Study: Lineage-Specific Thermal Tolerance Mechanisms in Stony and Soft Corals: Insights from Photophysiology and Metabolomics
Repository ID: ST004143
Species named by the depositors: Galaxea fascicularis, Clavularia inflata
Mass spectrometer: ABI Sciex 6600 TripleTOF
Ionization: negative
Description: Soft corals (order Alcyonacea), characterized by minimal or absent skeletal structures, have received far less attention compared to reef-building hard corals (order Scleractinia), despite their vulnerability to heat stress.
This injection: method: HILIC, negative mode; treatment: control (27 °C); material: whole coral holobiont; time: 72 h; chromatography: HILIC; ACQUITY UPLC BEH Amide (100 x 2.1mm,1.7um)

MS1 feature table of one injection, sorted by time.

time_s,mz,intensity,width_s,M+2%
357,671.927,1.7e4,4,-
357,998.844,1.2e4,3,-
357,610.931,1.1e4,9,-
357,932.874,1.0e4,4,-
357,839.896,9.1e3,7,-
357,1080.843,9.1e3,8,-
357,798.900,8.7e3,5,-
357,365.029,7.6e3,13,-
357,757.900,7.2e3,4,-
357,859.892,5.4e3,3,-
357,1096.872,5.1e3,4,-
357,260.090,4.8e3,4,-
357,486.969,3.9e3,4,-
357,515.965,3.4e3,4,-
357,892.881,2.9e4,6,-
357,745.914,2.2e4,6,-
357,847.917,1.2e4,7,-
357,142.996,9.5e3,11,-
357,693.432,8.1e3,2,-
357,900.889,7.8e3,3,-
357,330.988,6.6e3,11,-
357,660.444,5.3e3,7,-
357,327.997,4.6e3,11,-
357,713.435,4.5e3,4,-
357,970.906,4.5e3,6,-
357,652.433,4.5e3,3,-
357,619.447,4.1e3,7,-
357,483.965,2.7e3,2,-
358,794.933,2.6e4,8,-
358,565.966,2.4e4,8,-
358,753.929,2.1e4,8,-
358,651.931,1.9e4,6,-
358,577.947,1.5e4,5,-
358,722.954,1.5e4,7,-
358,921.903,1.2e4,6,-
358,616.985,1.1e4,8,-
358,1154.914,1.0e4,7,-
358,910.909,8.6e3,3,-
358,524.964,8.6e3,7,-
358,795.437,8.4e3,7,-
358,754.435,8.1e3,6,-
358,1109.873,7.8e3,6,-
358,963.897,7.0e3,6,-
358,828.913,4.9e3,6,-
358,589.997,4.9e3,4,-
358,881.405,4.7e3,7,-
359,264.014,1.6e4,10,-
359,1057.882,8.4e3,9,-
359,156.027,8.2e3,6,-
359,682.952,8.1e3,6,-
359,1004.898,5.8e3,7,-
359,320.032,4.2e3,6,-
359,804.462,2.9e4,6,-
359,1072.917,2.4e4,7,-
359,329.985,2.2e4,11,-
359,876.949,2.2e4,6,-
359,869.422,1.7e4,4,-
359,962.908,1.7e4,7,-
359,545.967,1.5e4,7,-
359,929.917,1.4e4,4,-
359,1097.886,1.3e4,5,-
359,958.930,1.2e4,4,-
359,1021.450,1.1e4,3,-
359,1179.902,9.0e3,6,-
359,1052.920,7.4e3,4,-
359,701.448,6.8e3,7,-
359,1150.883,6.6e3,5,-
359,941.911,6.6e3,5,-
359,676.988,6.4e3,5,-
359,660.450,6.0e3,7,-
359,806.903,5.7e3,6,-
359,455.010,5.5e3,4,-
359,900.912,5.5e3,6,-
359,1091.477,4.8e3,3,-
359,654.899,4.6e3,10,-
359,1057.388,4.4e3,5,-
360,1138.891,2.8e4,6,-
360,1044.908,1.9e4,6,-
360,1167.906,1.9e4,4,-
360,673.021,1.7e4,4,-
360,917.938,1.5e4,4,-
360,742.451,1.3e4,7,-
360,689.470,1.3e4,6,-
360,1033.429,1.2e4,4,-
360,304.056,1.1e4,6,-
360,734.436,1.1e4,7,-
360,347.018,1.1e4,9,-
360,1011.937,1.0e4,3,-
360,888.917,1.0e4,7,-
360,553.987,9.7e3,5,-
360,1156.429,8.1e3,5,-
360,783.451,8.0e3,7,-
360,607.467,7.6e3,7,-
360,484.036,6.8e3,4,-
360,566.035,6.8e3,4,-
360,1045.414,6.8e3,6,-
360,560.974,5.9e3,6,-
360,402.034,5.3e3,6,-
360,631.018,5.2e3,5,-
360,1027.861,5.0e3,7,-
360,1117.895,4.5e3,4,-
360,573.160,4.2e3,4,-
360,127.001,3.7e3,8,-
360,816.438,2.8e4,4,-
360,886.459,2.6e4,5,-
360,1085.902,2.5e4,4,-
360,833.478,2.4e4,4,-
360,980.443,2.1e4,4,-
360,1061.939,2.0e4,4,-
360,955.984,1.9e4,4,-
360,996.984,1.7e4,4,-
360,874.479,1.7e4,4,-
360,1102.940,1.7e4,4,-
360,835.925,1.7e4,6,-
360,1037.986,1.4e4,3,-
360,648.469,1.3e4,6,-
360,587.473,1.3e4,6,-
360,821.500,1.3e4,3,-
360,1126.899,1.3e4,6,-
360,698.492,1.3e4,3,-
360,594.985,1.2e4,5,-
360,780.496,1.2e4,3,-
360,1062.444,1.2e4,2,-
360,730.473,1.0e4,4,-
360,864.946,1.0e4,5,-
360,903.498,9.8e3,2,-
360,447.030,9.5e3,8,-
360,1119.985,9.4e3,2,-
360,850.023,8.5e3,4,-
360,877.437,8.0e3,5,-
360,619.013,7.9e3,4,-
360,1191.870,7.4e3,4,-
360,1103.448,7.1e3,3,-
360,537.013,7.0e3,5,-
360,1040.920,7.0e3,4,-
360,1185.460,7.0e3,3,-
360,222.316,6.2e3,7,-
360,467.537,6.1e3,5,-
360,771.474,6.0e3,4,-
360,754.960,5.2e3,6,-
360,701.011,5.1e3,4,-
360,944.499,4.8e3,2,-
360,994.880,4.7e3,4,-
360,566.465,4.3e3,7,-
361,628.474,2.6e4,6,-
361,1130.956,2.5e4,5,-
361,939.439,2.2e4,4,-
361,681.454,2.2e4,7,-
361,898.443,2.0e4,5,-
361,770.969,1.9e4,6,-
361,739.496,1.8e4,4,-
361,775.437,1.7e4,7,-
361,876.921,1.7e4,3,-
361,927.461,1.7e4,4,-
361,992.423,1.4e4,5,-
361,1009.470,1.3e4,4,-
361,968.463,1.3e4,4,-
361,951.422,1.3e4,6,-
361,880.903,1.3e4,8,-
361,915.476,1.2e4,2,-
361,1074.421,1.2e4,4,-
361,385.798,1.1e4,5,-
361,1115.431,1.0e4,3,-
361,811.968,9.9e3,6,-
361,1025.997,9.8e3,4,-
361,997.485,9.8e3,4,-
361,1050.467,9.5e3,5,-
361,291.007,7.7e3,6,-
361,1045.396,7.1e3,4,-
361,1173.473,7.0e3,3,-
361,373.008,6.9e3,6,-
361,1086.422,6.9e3,4,-
361,824.458,6.6e3,5,-
361,538.008,5.4e3,3,-
361,1179.878,5.3e3,5,-
361,724.980,4.8e3,6,-
361,529.034,4.5e3,9,-
361,381.007,3.5e3,13,-
361,343.920,3.3e3,7,-
362,827.916,2.7e4,9,-
362,1155.926,2.3e4,4,-
362,835.937,2.2e4,7,-
362,140.575,1.7e4,8,-
362,1003.904,1.7e4,6,-
362,635.988,1.4e4,4,-
362,640.452,1.3e4,7,-
362,1064.896,8.3e3,6,-
362,1139.892,7.9e3,7,-
362,775.937,7.3e3,6,-
362,599.452,1.0e4,7,-
362,905.982,1.0e4,6,-
362,734.935,8.2e3,6,-
362,828.416,7.2e3,7,-
362,870.917,6.6e3,8,-
362,600.964,5.6e3,2,-
362,787.418,4.3e3,8,-
362,245.997,3.4e3,4,-
363,745.915,1.8e4,2,-
363,1014.879,1.0e4,4,-
363,932.877,1.0e4,3,-
